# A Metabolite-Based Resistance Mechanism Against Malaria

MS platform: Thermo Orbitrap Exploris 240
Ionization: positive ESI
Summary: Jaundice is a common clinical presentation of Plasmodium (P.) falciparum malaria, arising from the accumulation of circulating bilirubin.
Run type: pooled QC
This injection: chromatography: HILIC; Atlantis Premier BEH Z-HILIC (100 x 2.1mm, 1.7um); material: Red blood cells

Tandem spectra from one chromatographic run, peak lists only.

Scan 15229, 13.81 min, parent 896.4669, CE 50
824.943 1000

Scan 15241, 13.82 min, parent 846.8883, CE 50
764.672 1000

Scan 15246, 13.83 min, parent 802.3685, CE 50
84.081 596; 86.097 390; 110.071 1000; 129.103 425; 214.003 258

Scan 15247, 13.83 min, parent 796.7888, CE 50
448.267 396; 640.797 462; 654.367 1000; 693.380 617; 767.435 524

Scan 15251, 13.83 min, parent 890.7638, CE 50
441.188 259; 445.213 290; 524.254 261; 553.310 403; 629.326 259; 636.846 311; 654.362 942; 655.360 431; 656.369 391; 693.385 379; 726.391 301; 733.402 283; 749.434 316; 767.446 1000; 768.435 395; 820.496 376; 866.504 359; 884.037 300

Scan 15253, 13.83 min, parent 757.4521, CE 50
757.901 1000; 1124.798 541; 1168.641 615

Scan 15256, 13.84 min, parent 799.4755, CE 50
1143.539 1000; 1180.627 846

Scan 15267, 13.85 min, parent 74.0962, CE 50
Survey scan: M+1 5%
46.065 115; 74.096 1000

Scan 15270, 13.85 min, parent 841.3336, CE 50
412.225 287; 466.278 272; 467.189 348; 497.214 416; 553.304 478; 599.346 256; 637.333 327; 654.363 1000; 655.362 430; 677.463 300; 749.442 322; 750.428 314; 767.437 554; 768.449 365; 769.436 260; 772.425 379; 831.452 345

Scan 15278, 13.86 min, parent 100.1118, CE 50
55.054 171; 100.112 1000

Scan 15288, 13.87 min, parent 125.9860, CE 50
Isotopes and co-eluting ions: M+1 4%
57.029 263; 84.960 269; 108.045 1000

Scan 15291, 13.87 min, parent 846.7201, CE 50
110.071 1000; 120.081 272; 129.103 268; 228.430 99

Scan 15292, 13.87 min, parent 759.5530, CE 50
425.259 863; 427.371 758; 440.934 888; 477.361 887; 484.360 882; 501.040 812; 523.165 1000; 545.651 897; 591.897 770; 594.237 806; 623.739 800; 647.861 826; 652.209 933; 684.825 968; 694.183 870

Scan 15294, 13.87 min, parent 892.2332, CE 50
409.119 792; 464.057 741; 465.683 789; 495.684 720; 571.544 790; 596.710 755; 652.471 814; 660.440 834; 663.872 732; 687.305 835; 692.473 718; 730.077 1000; 746.475 792; 783.924 815; 852.421 851; 866.856 848; 882.470 757; 889.652 790

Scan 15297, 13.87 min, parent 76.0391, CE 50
42.683 460; 76.039 1000

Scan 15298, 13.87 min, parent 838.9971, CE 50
89.822 455; 110.071 1000; 126.035 425; 231.984 515; 458.641 490

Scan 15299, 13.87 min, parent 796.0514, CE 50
84.081 859; 86.096 562; 110.071 1000; 287.701 475; 451.221 531; 512.990 520

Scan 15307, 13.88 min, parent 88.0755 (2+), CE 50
43.018 287; 58.705 108; 70.065 632; 79.430 105; 88.075 1000; 94.555 156; 127.353 98; 167.235 104

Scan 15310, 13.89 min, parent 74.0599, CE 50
46.065 1000; 74.060 66

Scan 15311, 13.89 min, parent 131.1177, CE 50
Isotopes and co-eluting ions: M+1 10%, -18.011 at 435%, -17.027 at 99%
88.076 230; 131.118 1000

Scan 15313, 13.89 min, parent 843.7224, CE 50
654.345 1000; 679.049 903

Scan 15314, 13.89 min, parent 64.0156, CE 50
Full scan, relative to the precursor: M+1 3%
41.423 940; 43.485 1000

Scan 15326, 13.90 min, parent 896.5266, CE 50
1527.845 836; 3093.233 1000; 5848.521 983

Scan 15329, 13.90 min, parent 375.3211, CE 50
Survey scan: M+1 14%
55.295 1000; 65.142 703; 65.184 759; 103.700 783; 192.258 721; 214.621 781; 257.853 868; 365.864 932

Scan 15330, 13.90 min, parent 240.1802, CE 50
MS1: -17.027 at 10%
58.739 740; 59.433 795; 70.434 767; 73.980 779; 85.245 890; 128.967 833; 161.514 760; 228.426 1000

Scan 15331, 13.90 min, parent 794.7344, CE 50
167.888 894; 310.008 826; 617.423 941; 698.703 1000

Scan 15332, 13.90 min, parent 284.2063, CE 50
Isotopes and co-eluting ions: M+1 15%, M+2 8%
72.409 887; 81.449 971; 89.053 835; 128.685 875; 216.100 882; 268.287 1000

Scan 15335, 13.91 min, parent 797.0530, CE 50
467.190 866; 526.793 377; 540.277 346; 553.305 419; 637.337 435; 654.362 1000; 670.384 473; 749.445 403; 767.442 651; 772.424 917; 772.925 490

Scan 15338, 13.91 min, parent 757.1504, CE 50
757.263 1000; 842.986 658; 1060.567 727; 1134.123 761; 1967.260 624; 4474.623 758; 5323.417 852

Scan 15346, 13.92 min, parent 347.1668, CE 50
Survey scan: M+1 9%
70.065 1000; 116.071 687; 138.972 459; 197.829 473; 207.788 445; 232.142 910; 301.260 448; 347.171 556

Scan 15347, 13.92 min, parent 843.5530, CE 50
843.896 1000; 916.281 736; 1003.044 664; 1078.559 599; 4140.662 833

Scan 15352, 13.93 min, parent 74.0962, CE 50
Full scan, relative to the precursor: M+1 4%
46.065 115; 74.096 1000

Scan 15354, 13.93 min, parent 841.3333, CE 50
400.165 307; 412.229 244; 466.281 353; 467.194 340; 497.220 314; 538.222 345; 553.311 464; 593.339 336; 637.328 343; 654.360 864; 655.370 259; 656.371 372; 693.378 326; 696.389 290; 722.397 311; 749.436 405; 767.446 1000; 772.432 388

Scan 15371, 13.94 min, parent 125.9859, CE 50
40.557 370; 40.615 420; 41.337 450; 48.446 437; 52.586 423; 61.141 416; 87.056 432; 108.045 1000

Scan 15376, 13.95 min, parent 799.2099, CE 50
456.393 810; 777.711 1000

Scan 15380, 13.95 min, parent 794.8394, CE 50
216.900 877; 226.956 916; 247.160 941; 258.164 1000

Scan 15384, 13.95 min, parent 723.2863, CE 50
84.081 847; 85.996 415; 86.096 571; 110.071 1000; 125.941 408; 132.169 483; 670.095 415; 670.965 425

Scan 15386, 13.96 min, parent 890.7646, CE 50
467.186 312; 484.290 228; 553.312 612; 593.334 227; 637.335 390; 654.360 1000; 655.361 322; 656.361 224; 693.381 478; 724.359 261; 749.452 346; 767.446 1000; 768.443 625; 772.422 471; 777.419 250; 804.430 279; 820.481 464; 876.012 339

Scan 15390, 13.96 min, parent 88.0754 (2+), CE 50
42.147 82; 42.319 96; 43.018 197; 46.544 83; 67.575 75; 68.629 80; 70.065 553; 88.076 1000; 146.253 82; 170.872 100

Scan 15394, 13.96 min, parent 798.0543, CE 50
797.585 1000; 840.871 656; 3378.950 767; 3814.402 807; 5432.193 958

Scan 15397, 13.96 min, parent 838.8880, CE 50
177.548 1000; 207.709 969; 350.170 965

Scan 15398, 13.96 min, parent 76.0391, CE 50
76.039 1000; 76.094 735

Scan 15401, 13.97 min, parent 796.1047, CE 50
84.081 1000; 86.096 576; 96.108 311; 110.071 882; 129.102 572; 178.192 332; 434.426 322

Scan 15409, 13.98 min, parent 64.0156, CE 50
43.284 906; 49.116 1000; 49.227 934

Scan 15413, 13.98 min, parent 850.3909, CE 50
432.784 1000; 674.988 822; 847.615 919

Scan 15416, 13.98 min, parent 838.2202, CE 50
110.071 1000; 119.889 769; 227.973 636; 273.052 745; 300.924 728

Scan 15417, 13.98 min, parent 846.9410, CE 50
402.258 952; 403.080 850; 415.016 897; 425.819 858; 439.531 857; 455.509 924; 461.589 822; 480.638 860; 508.512 926; 529.803 939; 542.335 814; 598.677 824; 607.896 845; 641.339 782; 694.432 881; 706.462 954; 750.264 1000; 813.244 956

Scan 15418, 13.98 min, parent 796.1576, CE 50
657.749 1000; 719.633 980

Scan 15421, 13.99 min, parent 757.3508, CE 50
445.925 834; 599.348 852; 734.404 1000

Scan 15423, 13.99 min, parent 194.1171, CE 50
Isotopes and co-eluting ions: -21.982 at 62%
44.944 89; 58.065 268; 107.049 274; 135.044 1000; 194.117 604

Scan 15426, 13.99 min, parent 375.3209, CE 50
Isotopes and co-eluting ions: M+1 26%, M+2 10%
142.820 1000; 306.467 833

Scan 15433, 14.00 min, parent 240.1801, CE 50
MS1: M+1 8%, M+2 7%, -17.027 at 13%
72.331 893; 113.147 859; 228.413 1000; 228.437 972

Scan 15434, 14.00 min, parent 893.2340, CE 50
768.658 1000

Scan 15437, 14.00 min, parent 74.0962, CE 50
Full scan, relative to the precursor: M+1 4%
46.065 104; 74.096 1000

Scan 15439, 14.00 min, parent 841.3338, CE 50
441.190 261; 467.189 401; 476.263 258; 484.286 248; 553.312 627; 571.320 243; 636.850 247; 637.331 445; 654.358 854; 655.364 307; 696.369 251; 726.364 299; 749.433 380; 767.445 1000; 768.445 512; 772.424 317; 775.440 247; 820.477 291

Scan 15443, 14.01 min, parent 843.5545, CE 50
862.438 1000; 981.538 929; 1504.206 863; 2829.063 884

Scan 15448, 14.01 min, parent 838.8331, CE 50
94.563 732; 174.070 588; 228.414 1000

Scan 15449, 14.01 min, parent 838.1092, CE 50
434.224 990; 498.587 778; 528.032 1000; 566.713 947; 568.065 684; 818.223 772

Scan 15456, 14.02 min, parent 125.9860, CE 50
40.878 329; 42.546 339; 50.404 383; 64.206 375; 84.960 671; 108.044 1000

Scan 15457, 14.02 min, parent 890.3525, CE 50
482.241 285; 538.225 440; 553.309 431; 592.322 328; 652.354 306; 654.360 1000; 692.353 355; 749.434 421; 767.451 887; 812.434 324

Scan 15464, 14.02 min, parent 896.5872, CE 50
501.301 1000; 512.757 937

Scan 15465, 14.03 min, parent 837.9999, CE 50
111.896 758; 161.112 947; 218.875 909; 342.111 1000

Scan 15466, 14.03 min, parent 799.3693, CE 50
630.168 1000

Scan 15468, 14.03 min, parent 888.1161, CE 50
110.071 1000; 205.117 452; 356.191 411; 479.318 407

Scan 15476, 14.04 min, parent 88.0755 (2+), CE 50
43.018 259; 52.347 89; 70.065 658; 81.145 88; 84.853 79; 88.076 1000; 124.560 81

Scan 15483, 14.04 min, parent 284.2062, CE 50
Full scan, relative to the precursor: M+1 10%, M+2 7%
89.060 933; 163.471 903; 209.185 1000; 211.228 902

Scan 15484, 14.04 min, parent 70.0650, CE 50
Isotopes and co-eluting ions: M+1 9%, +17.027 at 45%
68.859 103; 70.065 1000

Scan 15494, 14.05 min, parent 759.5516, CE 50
638.294 1000

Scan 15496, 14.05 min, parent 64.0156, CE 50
49.407 1000; 57.408 852; 61.789 878

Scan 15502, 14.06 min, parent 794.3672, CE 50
110.071 1000; 125.954 834; 364.190 733; 404.160 791

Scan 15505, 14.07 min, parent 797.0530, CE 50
411.246 227; 426.231 263; 467.185 317; 524.251 306; 536.279 255; 553.310 356; 591.330 292; 654.361 1000; 655.365 329; 656.370 432; 665.369 241; 700.415 252; 764.356 266; 767.448 743; 772.924 341

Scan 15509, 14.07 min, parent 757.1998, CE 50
438.328 769; 553.314 943; 655.375 1000

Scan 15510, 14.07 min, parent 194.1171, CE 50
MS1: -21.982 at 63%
58.065 213; 107.049 193; 135.044 1000; 194.117 555

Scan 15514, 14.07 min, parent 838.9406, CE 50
110.071 1000; 130.125 375; 226.843 439; 284.013 385; 367.130 538; 474.193 408
